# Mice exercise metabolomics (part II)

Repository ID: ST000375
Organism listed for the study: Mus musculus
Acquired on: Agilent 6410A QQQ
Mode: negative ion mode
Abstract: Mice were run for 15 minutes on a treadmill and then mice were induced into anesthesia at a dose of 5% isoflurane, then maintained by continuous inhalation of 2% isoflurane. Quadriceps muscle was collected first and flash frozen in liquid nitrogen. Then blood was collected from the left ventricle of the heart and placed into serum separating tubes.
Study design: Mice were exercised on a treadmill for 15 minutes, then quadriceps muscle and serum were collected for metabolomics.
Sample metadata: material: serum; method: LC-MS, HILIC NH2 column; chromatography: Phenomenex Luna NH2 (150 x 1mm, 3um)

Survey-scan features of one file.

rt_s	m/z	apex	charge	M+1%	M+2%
1255	229.015	9.2e2	-	-	-
1255	134.896	7.8e2	-	-	-
1256	311.914	1.3e3	-	-	-
1256	461.275	8.8e2	-	-	-
1257	173.962	1.8e3	-	-	-
1257	260.921	1.0e3	-	-	-
1257	193.058	7.7e2	-	-	-
1258	197.810	2.0e3	-	-	-
1258	443.019	9.6e2	-	-	-
1258	325.023	8.1e2	-	-	-
1259	287.914	1.9e3	-	-	-
1259	162.842	1.5e3	-	-	-
1259	214.915	1.5e3	-	-	-
1259	283.265	1.3e3	-	-	-
1259	155.949	9.5e2	-	-	-
1259	880.023	8.7e2	-	-	-
1259	290.908	7.2e2	-	-	-
1260	366.894	1.2e3	-	-	-
1260	219.850	1.0e3	-	-	-
1261	136.940	2.3e3	-	-	-
1261	276.937	8.3e2	-	-	-
1263	433.297	9.2e2	-	-	-
1263	275.021	9.0e2	-	-	-
1264	248.973	1.4e3	-	-	-
1265	198.956	1.2e3	-	-	-
1265	313.913	1.1e3	-	-	-
1266	194.911	2.2e3	-	-	-
1266	487.285	1.8e3	1	33	-
1267	157.129	1.4e3	-	-	-
1267	338.900	1.3e3	-	-	-
1267	219.848	9.7e2	-	-	-
1267	155.952	9.4e2	-	-	-
1268	290.913	8.3e2	-	-	-
1268	439.876	7.6e2	-	-	-
1269	313.908	8.8e2	-	-	-
1270	197.812	2.0e3	-	-	-
1270	427.552	1.9e3	2	48	-
1270	174.960	1.6e3	-	-	-
1270	214.918	1.4e3	-	-	-
1270	380.913	7.4e2	-	-	-
